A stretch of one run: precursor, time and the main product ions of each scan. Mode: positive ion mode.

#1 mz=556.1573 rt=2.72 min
500.787;15 473.321;13 468.975;12 462.174;11 431.146;12 427.073;12 423.167;12 414.285;13 412.096;13 405.421;18 403.472;13 394.856;18 386.427;11 384.871;13 332.072;15 327.086;15 322.892;12 262.026;12 247.072;16 225.088;10 208.073;15 207.079;14 188.078;13 137.065;22 136.062;100 127.056;15 126.091;19 119.035;11

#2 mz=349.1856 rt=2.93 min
349.181;100 325.149;14 290.898;13 289.101;15 288.902;17 288.040;16 267.092;15 266.845;18 261.917;15 250.926;14 242.130;18 224.078;18 206.984;20 205.053;17 198.091;20 193.081;20 192.932;20 189.043;13 187.015;21 184.988;18 171.078;13 170.106;20 165.917;24 152.102;20 147.997;16 134.976;13 114.051;15 111.086;14

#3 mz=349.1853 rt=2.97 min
349.182;100 347.382;9 333.063;10 309.068;10 296.841;14 296.118;9 293.139;9 275.133;12 272.896;12 257.977;12 256.885;10 253.987;10 251.911;10 239.924;13 236.916;13 226.882;12 226.127;11 225.105;10 212.921;12 207.050;9 187.078;9 136.063;11 130.064;13 115.086;11 101.946;11 98.974;13 97.064;9 91.051;9

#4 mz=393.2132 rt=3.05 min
366.885;66 358.099;76 330.910;69 299.697;68 294.897;62 290.121;80 283.224;70 279.738;72 277.874;72 268.138;65 265.864;70 259.055;99 244.088;70 239.016;73 236.068;96 234.033;100 232.058;76 217.097;75 215.923;66 199.106;89 181.934;63 179.068;80 166.145;99 156.040;80 152.049;65 149.038;68 130.067;80 112.991;76

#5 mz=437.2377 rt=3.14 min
437.235;100 435.264;9 435.231;8 425.246;8 411.269;8 372.902;8 330.117;12 325.954;9 317.902;8 309.114;8 307.887;8 304.339;9 276.896;10 269.132;8 258.117;8 256.129;7 251.137;8 245.951;11 235.026;8 222.906;9 194.098;9 178.081;8 169.010;8 168.005;9 131.111;9 129.052;9 124.899;8 120.079;10

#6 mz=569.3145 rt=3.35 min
569.312;100 546.263;16 534.181;15 501.946;14 497.831;14 471.678;15 464.852;15 460.930;18 450.061;16 431.192;14 424.942;20 386.897;19 385.423;18 385.208;16 382.194;13 374.869;14 368.133;18 322.149;17 321.214;16 312.193;14 310.687;20 309.162;19 294.828;18 288.094;18 281.138;15 233.957;16 153.086;14 152.906;16

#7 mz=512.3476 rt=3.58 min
455.656;11 432.925;11 427.497;18 410.301;13 384.181;10 380.872;13 369.157;12 354.230;12 343.030;15 336.946;13 295.967;12 285.195;21 284.198;50 282.176;11 272.180;12 255.114;12 245.009;13 229.153;12 227.176;15 200.183;19 195.150;13 189.084;11 185.168;12 171.111;100 143.119;20 142.959;11 129.058;11 121.080;13

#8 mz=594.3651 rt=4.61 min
594.369;26 578.388;18 577.353;42 576.349;100 559.342;23 558.339;39 552.827;17 509.227;13 507.051;11 495.240;14 494.798;14 473.937;17 471.816;16 461.785;16 461.157;16 439.952;11 423.245;15 420.506;16 406.191;14 396.357;12 367.892;13 347.178;12 337.915;18 284.941;14 207.104;17 132.104;17 105.109;14 104.107;65

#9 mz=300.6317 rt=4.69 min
283.217;25 275.140;30 253.136;45 244.131;100 242.105;25 230.910;26 230.124;28 226.120;26 220.116;32 212.126;40 211.099;35 210.755;26 204.128;32 194.106;27 191.075;25 180.090;25 155.072;27 151.057;28 145.101;24 121.063;28 107.089;49

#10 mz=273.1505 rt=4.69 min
244.131;100 235.125;34 231.146;35 226.120;18 222.133;20 217.096;14 213.127;24 197.104;22 190.080;19 175.150;15 159.113;19 154.986;17 154.090;16 113.985;25 107.082;28 105.069;31 95.084;20

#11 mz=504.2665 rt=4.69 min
504.264;100 502.477;9 488.295;8 486.248;10 472.210;8 462.251;8 460.281;8 451.232;8 425.258;8 395.133;9 389.222;8 378.108;8 360.177;9 350.878;10 338.257;9 335.155;10 333.219;8 324.049;12 323.164;9 293.178;8 290.131;8 281.038;9 245.065;9 208.930;9 193.087;11 181.121;8 163.152;8 153.092;11

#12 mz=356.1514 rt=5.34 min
356.151;29 314.190;20 313.207;18 296.131;19 293.059;20 275.120;100 229.059;20 228.059;65 224.067;20 201.017;18 199.036;19 196.090;21 194.098;24 191.028;35 185.093;20 184.117;20 182.036;37 175.119;18 173.015;19 168.080;19 165.049;19 158.995;43 157.044;22 156.034;38 149.137;19 127.041;19 123.114;20 106.131;18

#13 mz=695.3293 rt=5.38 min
695.325;100 693.318;20 693.263;14 692.445;18 692.387;16 692.278;18 612.715;22 603.753;22 585.290;18 577.325;15 558.850;15 546.754;15 536.279;16 535.804;21 527.274;14 459.144;15 405.160;25 367.033;18 356.145;21 352.186;18 348.138;16 333.204;14 297.156;15 269.095;17 208.124;20 207.101;16 167.072;21 158.964;15

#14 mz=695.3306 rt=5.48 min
695.328;100 693.335;17 692.352;7 647.189;7 597.311;7 562.035;7 537.187;8 534.295;8 533.269;13 533.228;7 528.752;7 522.801;6 520.874;14 512.834;8 468.514;7 422.115;9 417.162;7 411.228;8 395.247;9 363.260;7 353.174;6 342.864;9 327.061;9 307.157;7 255.117;7 183.132;6 182.030;9 147.115;10

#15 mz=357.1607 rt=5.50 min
357.156;25 349.154;25 341.240;21 337.099;28 334.240;22 315.161;32 311.064;31 293.054;29 289.124;22 277.143;35 276.128;100 237.063;21 229.026;22 228.057;69 219.015;21 195.105;32 189.957;22 175.024;22 161.031;21 158.996;36 156.037;34 153.031;22 147.059;20 133.102;30 130.999;49 128.985;20 105.070;21 97.031;21

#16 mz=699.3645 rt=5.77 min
625.286;31 612.246;30 609.153;30 593.415;30 575.164;42 537.324;31 533.271;100 531.252;40 530.271;56 459.280;47 428.240;31 413.158;29 403.199;32 391.059;33 381.208;32 380.797;36 353.225;35 347.091;30 339.184;33 326.937;38 303.109;33 293.185;39 285.225;36 267.219;38 255.135;40 248.139;33 205.149;33 115.045;46

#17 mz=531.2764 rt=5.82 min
478.848;41 456.220;41 453.168;42 452.423;42 451.750;49 405.465;44 382.964;47 351.253;49 331.021;52 285.244;100 276.150;66 276.121;89 275.949;48 275.120;57 262.932;47 261.147;48 259.208;42 243.202;47 241.044;51 231.179;47 185.131;45 176.157;55 175.147;47 162.137;53 145.048;47 135.117;57 127.040;51 117.067;46

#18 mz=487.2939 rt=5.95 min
487.288;100 485.306;5 485.253;5 389.239;5 375.194;4 367.863;5 322.126;5 288.059;4 275.347;4 267.120;5 263.157;6 261.029;4 255.110;5 235.206;12 217.187;5 203.056;5 191.177;6 175.002;4 167.059;4 161.130;6 159.117;6 156.039;6 153.043;5 137.137;6 123.118;5 123.083;5 121.097;4 119.084;5

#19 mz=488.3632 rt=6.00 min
488.359;100 476.403;15 457.214;18 441.282;18 434.270;21 431.314;15 431.116;16 414.847;17 414.182;19 338.364;18 331.259;15 325.169;16 312.076;18 306.096;15 299.183;19 291.223;15 279.035;15 278.164;15 257.084;14 252.140;14 251.231;17 237.028;14 169.022;16 154.000;20 132.104;27 109.098;17 104.123;22 104.102;33

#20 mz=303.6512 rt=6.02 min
269.928;33 268.087;33 240.098;82 225.095;28 209.090;27 199.167;27 192.953;26 184.075;100 180.960;29 178.048;39 175.089;29 174.936;26 171.023;26 165.033;27 162.944;56 158.037;34 133.036;26 125.001;30 123.114;26 121.075;34 120.092;26 119.085;31 115.973;27 115.004;30 112.991;59 104.106;27 93.071;25 91.056;29

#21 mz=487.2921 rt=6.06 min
471.294;53 429.234;59 429.186;84 425.223;65 419.216;82 418.283;75 397.917;57 388.815;72 378.857;60 378.234;54 363.149;53 345.174;62 344.841;53 343.106;54 325.238;87 324.861;66 308.874;72 308.112;57 307.201;82 303.182;56 299.210;53 289.134;74 265.062;72 227.105;71 181.115;68 123.039;79 119.084;100 109.104;75

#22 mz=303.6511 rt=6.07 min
296.054;19 254.992;24 246.103;19 241.028;25 240.102;41 212.237;53 210.970;34 198.971;21 192.954;32 192.072;18 184.074;100 180.958;31 167.038;19 158.038;21 157.100;21 151.043;19 149.032;23 147.082;22 134.103;25 129.069;30 124.999;34 123.116;19 117.069;36 112.992;22 109.106;18 107.085;24 104.107;55 91.054;30

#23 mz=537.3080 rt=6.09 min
537.302;100 483.291;6 439.090;5 361.233;6 347.054;5 320.129;5 315.008;6 298.911;6 295.132;6 291.199;6 281.173;6 280.136;8 279.161;6 265.908;6 251.095;6 237.107;6 236.143;5 223.098;6 209.075;5 203.053;5 197.114;5 161.061;5 159.117;8 123.041;5 117.060;7 107.961;6 105.118;5 104.111;6

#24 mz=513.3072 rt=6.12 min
513.303;100 493.331;9 468.862;11 455.258;10 452.862;9 450.414;9 429.390;11 421.210;10 410.126;11 406.848;9 387.134;9 363.259;13 348.127;10 340.160;11 325.898;13 325.166;10 301.172;11 266.909;10 223.134;9 217.014;9 209.072;11 202.079;13 197.122;12 191.075;11 181.016;11 164.081;9 125.056;14 123.112;9

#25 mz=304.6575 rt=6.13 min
293.257;40 267.120;37 241.077;34 240.100;100 239.097;38 228.972;37 220.035;35 214.072;34 212.238;60 212.090;50 210.976;94 209.047;34 198.962;96 190.061;42 184.072;55 181.026;36 176.033;34 166.060;40 162.946;36 159.116;38 145.062;35 139.010;40 136.927;53 131.085;40 124.999;40 109.066;36 105.067;40 95.086;40

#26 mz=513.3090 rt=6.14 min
513.302;100 469.241;12 454.040;12 453.316;12 411.235;11 400.844;14 383.169;13 377.890;13 376.263;11 358.371;12 351.163;14 337.113;15 335.248;11 329.909;14 317.141;14 289.236;13 288.887;15 287.020;12 279.174;15 277.153;13 272.104;17 261.224;12 253.140;11 198.973;12 159.115;15 143.082;16 135.110;13 117.071;12

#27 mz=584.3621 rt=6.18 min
581.309;5 581.257;6 563.389;6 562.369;8 544.365;5 527.279;11 526.360;6 526.288;46 525.281;100 525.201;6 482.256;7 481.250;14 477.294;5 475.453;5 467.235;6 425.265;9 409.224;7 386.214;6 345.299;6 335.183;8 288.157;8 246.115;6 204.229;6 165.051;6 137.097;6 123.046;6 106.949;6 91.049;6

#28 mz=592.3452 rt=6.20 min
592.351;23 562.379;16 535.288;28 534.267;54 533.329;13 533.264;100 508.253;19 507.248;84 506.199;12 490.242;12 489.242;24 475.080;16 437.699;13 388.302;12 387.293;20 367.895;12 360.927;12 331.165;15 265.011;15 241.102;15 220.101;12 208.000;39 159.115;13 147.122;15 146.982;51 120.966;13 105.108;12 104.106;53

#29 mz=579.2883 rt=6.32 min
503.291;6 457.793;6 456.117;6 417.221;6 386.864;6 383.173;8 377.151;7 360.893;6 355.266;7 354.337;7 354.277;18 353.267;100 341.056;17 339.195;6 321.205;6 319.225;7 305.015;9 295.223;7 263.173;6 249.007;7 248.177;6 230.992;11 219.142;6 217.125;7 212.980;8 210.092;7 161.061;7 116.078;7

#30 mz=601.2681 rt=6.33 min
601.260;100 595.259;9 521.240;14 471.793;9 468.435;12 446.276;12 445.259;16 401.140;10 391.276;11 379.319;12 373.246;10 358.259;9 346.032;11 340.299;9 339.188;10 336.930;11 333.102;12 319.979;11 313.262;11 305.164;11 301.027;10 278.905;10 264.110;12 262.921;9 249.232;13 244.989;9 243.130;9 235.135;11

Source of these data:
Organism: Acropora yongei
MS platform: maXis
Study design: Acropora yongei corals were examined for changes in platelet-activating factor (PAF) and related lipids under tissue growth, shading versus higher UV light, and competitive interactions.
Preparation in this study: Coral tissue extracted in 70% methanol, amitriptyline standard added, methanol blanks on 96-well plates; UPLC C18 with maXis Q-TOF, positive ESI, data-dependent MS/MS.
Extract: 70% methanol
Method: C18 UPLC, positive ESI, maXis Q-TOF
Material: coral tissue extract
Data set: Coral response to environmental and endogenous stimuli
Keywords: coral, bleaching, growth, ontogeny
